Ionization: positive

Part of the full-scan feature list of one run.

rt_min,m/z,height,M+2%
17.45,718.643,5.8e1,-
17.45,441.281,5.5e1,-
17.45,563.492,4.7e1,-
17.45,1023.561,4.2e1,-
17.45,886.567,2.5e1,-
17.46,567.530,5.9e1,-
17.46,536.487,5.9e1,-
17.46,656.554,5.9e1,-
17.46,682.586,5.4e1,-
17.46,681.603,3.8e1,-
17.47,614.507,5.7e1,-
17.47,586.501,4.8e1,-
17.47,600.494,4.5e1,-
17.47,710.615,4.3e1,-
17.47,738.652,3.6e1,-
17.47,544.462,3.0e1,-
17.47,717.651,2.9e1,-
17.47,709.581,2.4e1,-
17.47,304.298,1.2e1,-
17.48,687.596,5.1e1,-
17.48,748.667,4.4e1,-
17.48,726.618,3.4e1,-
17.48,506.433,3.3e1,-
17.48,455.289,2.3e1,-
17.49,574.486,5.8e1,-
17.49,551.500,5.0e1,-
17.49,526.501,4.8e1,-
17.49,575.484,4.6e1,-
17.49,537.484,4.3e1,-
17.49,587.487,4.2e1,-
17.49,362.909,3.6e1,-
17.49,772.685,3.4e1,-
17.49,559.451,3.4e1,-
17.49,699.595,3.3e1,-
17.49,597.575,3.1e1,-
17.49,484.455,2.0e1,-
17.50,567.528,5.8e1,-
17.50,689.622,4.4e1,-
17.50,683.575,3.9e1,-
17.50,813.619,2.0e1,-
17.50,617.545,5.7e1,-
17.50,673.587,4.9e1,-
17.50,684.587,4.8e1,-
17.50,575.494,4.1e1,-
17.50,573.475,3.8e1,-
17.50,338.331,3.4e1,-
17.50,508.907,1.8e1,-
17.51,524.480,5.6e1,-
17.51,601.501,5.1e1,-
17.51,724.643,4.9e1,-
17.51,520.458,3.7e1,-
17.51,721.663,2.8e1,-
17.51,531.431,2.5e1,-
17.51,197.972,1.9e1,-
17.51,124.093,9.5e0,-
17.52,619.554,6.1e1,-
17.52,668.576,5.6e1,-
17.52,677.603,4.5e1,-
17.52,703.629,3.8e1,-
17.52,572.477,3.1e1,-
17.52,304.962,3.0e1,-
17.52,541.537,2.2e1,-
17.52,443.305,1.8e1,-
17.53,656.562,5.8e1,-
17.53,622.385,5.7e1,-
17.53,577.508,5.3e1,-
17.53,629.525,4.5e1,-
17.53,570.443,2.6e1,-
17.53,102.096,2.3e1,-
17.53,557.416,2.2e1,-
17.54,563.501,5.8e1,-
17.54,565.509,5.3e1,-
17.54,714.630,4.5e1,-
17.54,542.532,3.2e1,-
17.54,518.428,2.7e1,-
17.54,612.605,2.5e1,-
17.54,215.123,2.5e1,-
17.54,326.860,1.9e1,-
17.54,787.678,1.6e1,-
17.55,702.624,5.5e1,-
17.55,273.158,5.4e1,-
17.55,667.609,4.7e1,-
17.55,362.916,4.3e1,-
17.55,535.465,3.8e1,-
17.55,512.484,3.8e1,-
17.55,719.663,3.4e1,-
17.55,496.455,3.2e1,-
17.55,570.551,3.1e1,-
17.55,519.429,2.6e1,-
17.55,521.456,2.3e1,-
17.55,530.442,1.9e1,-
17.56,670.558,4.5e1,-
17.56,560.473,4.4e1,-
17.56,551.485,4.3e1,-
17.56,612.483,3.3e1,-
17.56,813.649,2.5e1,-
17.56,720.647,5.2e1,-
17.56,595.558,4.8e1,-
17.57,670.579,5.5e1,-
17.57,532.437,4.7e1,-
17.57,615.519,4.4e1,-
17.57,182.192,4.2e1,-
17.57,625.599,4.1e1,-
17.57,572.464,3.5e1,-
17.57,496.462,3.4e1,-
17.57,338.326,3.3e1,-
17.57,509.443,2.3e1,-
17.58,659.568,6.1e1,-
17.58,1022.565,3.5e1,-
17.59,539.495,4.3e1,-
17.59,197.974,2.1e1,-
17.60,102.132,5.0e1,-
17.60,669.571,4.7e1,-
17.60,693.578,3.9e1,-
17.60,100.119,3.1e1,-
17.60,772.706,2.7e1,-
17.61,129.992,5.3e1,-
17.61,550.490,5.3e1,-
17.61,603.506,4.7e1,-
17.61,565.500,4.4e1,-
17.61,587.482,3.8e1,-
17.61,671.567,3.7e1,-
17.61,530.816,2.9e1,-
17.61,105.962,5.4e1,-
17.61,641.534,5.0e1,-
17.61,622.395,4.0e1,-
17.62,623.569,5.6e1,-
17.62,569.543,3.0e1,-
17.62,462.827,1.9e1,-
17.62,873.674,1.7e1,-
17.63,633.552,6.0e1,-
17.63,441.275,5.8e1,-
17.63,581.539,5.3e1,-
17.63,661.584,5.1e1,-
17.63,938.688,4.8e1,-
17.63,684.583,3.9e1,-
17.63,697.588,3.3e1,-
17.63,510.473,2.6e1,-
17.64,686.590,5.2e1,-
17.64,709.591,4.0e1,-
17.64,945.757,3.0e1,-
17.64,959.495,2.0e1,-
17.64,504.421,1.7e1,-
17.64,1075.670,1.5e1,-
17.65,588.513,5.0e1,-
17.65,738.641,3.6e1,-
17.65,1314.627,2.5e1,-
17.65,1090.642,1.6e1,-
17.66,1022.578,3.2e1,-
17.66,761.630,2.8e1,-
17.66,508.442,2.3e1,-
17.66,970.638,1.2e1,-
17.67,741.819,5.9e1,-
17.67,554.533,5.9e1,-
17.67,537.872,5.7e1,-
17.67,637.578,5.6e1,-
17.67,401.922,5.4e1,-
17.67,629.531,5.1e1,-
17.67,744.625,4.5e1,-
17.67,710.625,4.4e1,-
17.67,730.635,4.2e1,-
17.67,751.666,2.7e1,-
17.67,803.720,2.4e1,-
17.67,326.867,2.4e1,-
17.67,338.327,2.3e1,-
17.67,1149.674,2.3e1,-
17.67,903.642,1.9e1,-
17.67,673.830,6.1e1,-
17.67,642.547,5.7e1,-
17.67,537.882,5.7e1,-
17.67,822.482,5.0e1,-
17.67,1081.709,3.4e1,-
17.67,561.483,3.3e1,-
17.67,1007.657,2.6e1,-
17.68,736.654,5.9e1,-
17.68,702.608,5.0e1,-
17.68,668.578,4.8e1,-
17.68,1021.579,4.8e1,-
17.68,1217.687,3.2e1,-
17.68,546.451,3.0e1,-
17.68,1550.545,1.5e1,-
17.69,1178.676,5.9e1,-
17.69,551.490,4.2e1,-
17.69,1142.630,4.1e1,-
17.69,697.611,4.1e1,-
17.69,907.735,2.2e1,-
17.69,499.887,1.8e1,-
17.69,878.758,1.8e1,-
17.70,877.771,5.2e1,-
17.70,945.771,4.9e1,-
17.70,1006.680,4.9e1,-
17.70,1246.676,4.7e1,-
17.70,822.461,4.4e1,-
17.70,671.557,3.9e1,-
17.70,431.893,3.2e1,-
17.70,1113.656,2.2e1,-
17.70,518.431,1.8e1,-
17.71,703.821,4.2e1,-
17.71,717.626,4.1e1,-
17.71,800.691,2.4e1,-
